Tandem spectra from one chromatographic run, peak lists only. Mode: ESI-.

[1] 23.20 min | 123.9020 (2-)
mz,intensity
82.030,1
82.041,2
90.838,1
108.483,1
108.612,1
123.902,100

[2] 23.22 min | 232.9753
mz,intensity
59.013,100
144.996,2
188.986,7

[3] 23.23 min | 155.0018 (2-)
mz,intensity
50.129,16
72.993,19
78.959,60
84.045,81
96.970,100
111.986,17
113.036,16
120.462,16
128.035,33
139.892,27
142.303,16
168.385,16
172.958,61
174.821,16

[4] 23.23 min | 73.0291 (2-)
mz,intensity
53.300,1
59.265,1
62.782,1
65.688,1
65.919,1
73.029,100
79.451,1
82.146,1
85.357,1
86.894,1

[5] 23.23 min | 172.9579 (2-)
mz,intensity
76.970,2
111.082,1
114.056,1
131.083,100
154.947,61
156.078,3
172.958,7

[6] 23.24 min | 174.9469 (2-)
mz,intensity
59.013,15
78.959,100
130.965,3
132.982,2
156.936,2
156.944,8
156.952,2
174.947,6

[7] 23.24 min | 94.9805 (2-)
mz,intensity
50.003,2
67.030,1
68.014,11
76.970,100
94.980,57

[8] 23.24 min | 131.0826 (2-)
mz,intensity
54.376,2
59.809,2
74.024,2
77.118,2
81.919,2
85.066,2
87.045,10
90.550,2
101.807,1
107.686,2
108.740,2
109.094,2
111.546,2
131.083,100

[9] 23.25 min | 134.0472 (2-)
mz,intensity
65.014,2
65.998,1
66.422,1
68.005,1
73.725,1
89.926,1
91.030,1
92.025,1
95.797,1
107.025,10
107.036,10
116.007,1
134.047,100
153.634,1

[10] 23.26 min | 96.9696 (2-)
mz,intensity
78.959,100
96.970,22

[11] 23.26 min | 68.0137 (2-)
mz,intensity
50.003,56
65.998,3
68.014,100

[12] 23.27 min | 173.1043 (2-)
mz,intensity
76.970,1
111.081,1
114.056,2
131.083,100
154.947,61
155.947,1
156.078,4
173.104,7

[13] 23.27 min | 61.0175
mz,intensity
60.988,1
60.992,1
61.018,100

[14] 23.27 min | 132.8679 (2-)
mz,intensity
59.013,2
71.013,6
72.993,1
88.954,1
89.024,1
92.613,1
106.041,1
115.004,15
132.868,100

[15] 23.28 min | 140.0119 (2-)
mz,intensity
59.013,1
78.959,100
82.041,2
140.012,8

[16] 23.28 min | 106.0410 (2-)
mz,intensity
52.903,1
63.469,1
64.019,8
65.014,10
65.998,1
69.874,1
75.542,1
89.833,1
90.987,1
97.797,1
106.041,100
111.490,1

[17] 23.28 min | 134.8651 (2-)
mz,intensity
65.014,1
65.998,1
73.602,1
75.008,1
76.974,1
92.025,1
115.464,1
117.659,1
134.865,100

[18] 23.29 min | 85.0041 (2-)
mz,intensity
50.897,2
57.066,2
57.993,6
61.437,2
62.705,2
64.645,2
70.414,2
77.561,2
81.915,2
83.025,2
85.004,100
96.482,2
100.178,2

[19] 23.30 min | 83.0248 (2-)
mz,intensity
65.014,11
65.998,3
68.001,6
83.025,100
99.529,1

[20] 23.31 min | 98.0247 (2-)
mz,intensity
57.119,1
62.673,1
70.029,1
80.014,2
92.885,1
98.025,100
118.526,1

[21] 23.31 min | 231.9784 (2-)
mz,intensity
59.013,100
143.999,2
187.989,10

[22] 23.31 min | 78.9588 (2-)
mz,intensity
78.959,100

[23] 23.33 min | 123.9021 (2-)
mz,intensity
51.438,1
65.039,1
66.701,1
67.088,1
68.768,1
69.457,1
79.343,1
79.729,1
82.030,1
82.041,2
95.250,1
110.499,1
123.902,100
135.522,1

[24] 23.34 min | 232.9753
mz,intensity
59.013,100
144.996,1
188.986,7
214.914,1

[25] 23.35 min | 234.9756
mz,intensity
59.013,100
87.983,1
131.973,8
175.963,7

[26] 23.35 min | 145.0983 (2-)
mz,intensity
72.993,1
97.077,1
101.061,1
118.041,2
145.098,100

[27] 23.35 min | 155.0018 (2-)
mz,intensity
59.013,76
78.959,23
81.045,21
84.045,100
96.009,17
96.969,37
97.726,21
98.025,20
111.056,19
130.605,18
132.617,18
162.247,20
167.457,18
172.958,38

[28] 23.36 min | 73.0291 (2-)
mz,intensity
51.649,1
52.725,1
58.370,1
67.318,1
73.029,100
89.023,1

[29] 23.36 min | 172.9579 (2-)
mz,intensity
76.970,2
114.056,2
131.083,100
154.947,93
156.078,4
172.958,10

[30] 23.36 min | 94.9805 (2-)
mz,intensity
50.003,1
67.030,3
68.014,9
76.970,100
94.981,60

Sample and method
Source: Mus musculus
MS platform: Thermo Exactive Plus Orbitrap
Sample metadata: genotype: wild type; method: HILIC, negative mode; material: bone marrow-derived macrophages; treatment: cystine starvation plus LPS; time: 9 h; chromatography: HILIC; XBridge BEH Amide (150 x 2.1mm, 2.5um)
Study: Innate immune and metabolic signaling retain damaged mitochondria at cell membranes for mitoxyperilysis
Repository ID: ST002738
